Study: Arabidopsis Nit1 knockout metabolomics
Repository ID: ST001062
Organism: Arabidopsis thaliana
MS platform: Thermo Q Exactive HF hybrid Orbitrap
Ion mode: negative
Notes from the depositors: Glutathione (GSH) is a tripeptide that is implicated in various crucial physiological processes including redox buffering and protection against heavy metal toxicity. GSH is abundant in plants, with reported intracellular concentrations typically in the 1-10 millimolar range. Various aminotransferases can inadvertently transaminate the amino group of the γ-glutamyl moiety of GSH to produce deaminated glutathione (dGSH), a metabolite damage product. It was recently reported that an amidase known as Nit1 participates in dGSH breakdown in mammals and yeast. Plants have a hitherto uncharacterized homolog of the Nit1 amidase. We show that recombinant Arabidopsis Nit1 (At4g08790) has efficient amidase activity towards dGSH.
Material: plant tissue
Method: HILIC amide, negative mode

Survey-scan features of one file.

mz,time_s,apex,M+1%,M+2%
71.0125,389,2.6e5,-,-
236.0046,390,1.7e6,-,-
111.0076,390,4.2e5,-,-
295.0008,390,2.7e5,-,-
256.0196,390,2.7e5,-,-
264.0878,390,7.3e5,11,-
252.1466,390,3.5e5,-,-
432.1005,390,2.5e5,-,-
369.0828,391,1.0e6,17,-
255.0188,391,8.7e5,-,-
99.0075,391,7.8e5,-,-
392.1042,391,2.7e5,36,-
279.0269,392,4.4e5,9,-
404.0693,392,3.3e5,-,-
112.9844,392,3.3e5,-,-
146.9649,392,4.6e5,-,-
310.0683,392,3.2e5,-,-
247.0724,393,1.1e6,10,-
343.0672,393,4.9e5,17,-
285.0617,393,2.9e6,-,-
187.8603,393,1.3e6,1,64
414.1158,393,2.6e5,-,-
255.8222,394,2.3e6,-,-
257.8192,394,2.1e6,-,-
259.8162,394,6.9e5,-,-
205.8392,395,9.5e5,-,-
207.8363,395,8.2e5,-,-
215.8681,395,3.3e5,-,-
209.8334,395,3.1e5,-,-
96.9589,395,1.4e6,-,-
111.0076,395,1.3e6,-,-
85.0282,395,5.8e5,-,-
572.0608,395,4.3e5,17,-
286.0650,395,3.8e5,-,-
123.0258,396,9.1e5,-,-
250.0941,396,5.7e5,-,-
123.0287,396,4.7e5,-,-
354.1560,396,4.7e5,25,-
548.1779,396,4.6e5,-,-
256.0464,396,4.6e5,10,-
496.0974,396,4.2e5,-,-
133.0131,396,4.0e5,-,-
226.9353,396,3.4e5,-,-
717.2180,396,3.3e5,-,-
550.0627,396,3.1e5,-,-
371.0986,396,3.0e5,-,-
321.1094,396,3.0e5,-,-
291.0360,396,2.5e5,-,-
609.1471,396,1.3e6,29,8
471.1510,396,1.1e6,23,-
317.1010,396,8.1e5,12,31
273.0748,396,7.4e5,-,-
369.0830,396,5.1e5,-,-
214.0715,396,4.8e5,-,-
263.0232,397,2.7e6,11,-
228.0371,397,1.7e6,7,-
367.0936,397,1.6e6,23,-
96.9684,397,1.3e6,-,-
71.0125,397,9.6e5,-,-
100.9324,397,8.9e5,-,-
183.0153,397,8.8e5,-,-
196.0445,397,8.4e5,14,-
70.9447,397,7.1e5,-,-
135.8937,397,5.5e5,-,-
179.0376,397,5.5e5,-,-
252.0737,397,5.2e5,-,-
189.0510,397,4.6e5,-,-
156.8463,397,4.1e5,-,-
154.8491,397,3.8e5,-,-
217.0293,397,3.5e5,-,-
236.9293,397,3.4e5,-,-
116.9273,397,3.1e5,-,-
325.0931,397,3.0e5,-,-
477.2600,397,3.0e5,-,-
200.0558,397,2.9e5,-,-
192.0224,397,2.5e5,-,-
220.0282,397,1.0e6,-,-
373.0810,397,7.6e5,21,16
139.9979,397,5.7e5,-,-
213.0498,397,4.0e5,-,-
132.9224,397,2.7e5,-,-
80.9736,398,8.3e5,-,-
82.9706,398,3.7e5,-,-
129.0182,399,4.0e6,6,-
111.0076,399,2.8e6,5,-
94.9238,399,2.3e6,-,-
191.0343,399,2.0e6,10,-
112.9868,399,2.0e6,-,-
96.9684,399,1.7e6,-,-
136.8906,399,1.7e6,-,-
219.0143,399,8.1e5,-,-
147.0289,399,7.5e5,-,-
72.9418,399,7.2e5,-,-
87.0074,399,6.4e5,-,-
174.9461,399,5.7e5,-,-
731.1973,399,3.3e5,-,-
82.9528,399,2.7e5,-,-
475.0651,399,2.5e5,-,-
191.0191,399,3.8e6,-,-
208.9854,399,3.6e6,7,39
92.9268,399,3.1e6,-,-
208.9342,399,2.6e6,-,-
427.1611,399,1.9e6,23,-
158.0449,399,1.8e6,7,-
182.0313,399,1.6e6,5,-
223.0973,399,1.4e6,17,-
210.9307,399,1.3e6,-,-
405.0780,399,1.3e6,-,-
85.0282,399,1.2e6,-,-
145.0132,399,1.2e6,-,-
176.0743,399,1.1e6,-,-
109.0283,399,1.0e6,-,-
195.0520,399,1.0e6,-,-
215.0325,399,9.7e5,-,-
190.0347,399,9.5e5,-,-
204.0296,399,9.4e5,-,-
100.9324,399,9.2e5,-,-
110.8978,399,8.3e5,-,-
185.0309,399,7.7e5,-,-
406.0763,399,7.4e5,-,-
385.0414,399,7.3e5,-,-
277.0677,399,7.0e5,-,-
353.1719,399,7.0e5,16,-
179.1070,399,6.8e5,-,-
132.0444,399,6.7e5,-,-
226.0121,399,6.6e5,-,-
158.8460,399,6.4e5,-,-
188.0922,399,5.9e5,-,-
535.1461,399,5.7e5,31,-
551.1779,399,5.6e5,-,-
120.0113,399,5.1e5,-,-
83.0126,399,4.7e5,-,-
194.9053,399,4.6e5,-,-
389.1240,399,4.6e5,-,-
274.1079,399,4.5e5,-,-
161.8415,399,4.4e5,-,-
274.0837,399,4.3e5,-,-
165.0395,399,4.3e5,-,-
96.9209,399,4.1e5,-,-
441.1171,399,4.1e5,-,-
181.0169,399,4.0e5,-,-
249.0549,399,3.9e5,-,-
349.1867,399,3.8e5,-,-
209.9338,399,3.8e5,-,-
216.0509,399,3.6e5,-,-
288.9084,399,3.4e5,-,-
170.8324,399,3.2e5,-,-
132.9452,399,3.0e5,-,-
255.0347,399,3.0e5,-,-
174.9527,399,2.8e5,-,-
166.8352,399,2.8e5,-,-
341.1244,399,2.8e5,-,-
120.9953,399,2.7e5,-,-
331.1166,399,2.7e5,-,-
146.0449,399,2.6e5,-,-
84.7768,399,2.6e5,-,-
395.1922,399,2.6e5,-,-
144.8686,399,2.5e5,-,-
132.0291,399,2.5e5,-,-
168.8313,399,2.5e5,-,-
145.0608,399,2.5e5,-,-
775.1877,400,2.1e6,40,35
108.9008,400,1.0e6,-,-
289.1294,400,8.1e5,16,-
183.0292,400,8.1e5,-,-
172.0065,400,6.3e5,-,-
277.1225,400,5.6e5,-,-
335.1349,400,5.3e5,-,-
354.1560,400,5.0e5,-,-
645.1239,400,4.9e5,32,27
355.1037,400,4.8e5,-,-
338.0886,400,4.7e5,-,-
369.0960,400,4.6e5,-,-
252.0079,400,4.2e5,-,-
403.1613,400,4.0e5,-,-
239.0671,400,3.8e5,-,-
313.0449,400,3.6e5,-,-
457.2443,400,3.5e5,-,-
366.0960,400,3.3e5,-,-
247.0459,400,2.9e5,-,-
212.9269,400,2.5e5,-,-
345.0828,400,3.8e6,13,-
189.0343,400,3.8e6,-,-
129.0182,400,3.2e6,7,-
100.0028,400,2.9e6,-,-
111.0076,400,2.7e6,6,-
89.0231,400,2.4e6,-,-
117.0181,400,2.4e6,-,-
257.8192,400,2.1e6,-,-
259.0824,400,2.1e6,10,-
408.0787,400,1.9e6,-,-
221.0300,400,1.9e6,-,-
71.0125,400,1.6e6,-,-
72.9918,400,1.6e6,-,-
317.1008,400,1.4e6,-,-
175.0240,400,1.4e6,-,-
101.0232,400,9.9e5,-,-
214.9960,400,9.1e5,-,-
149.0445,400,7.6e5,-,-
115.0024,400,6.9e5,-,-
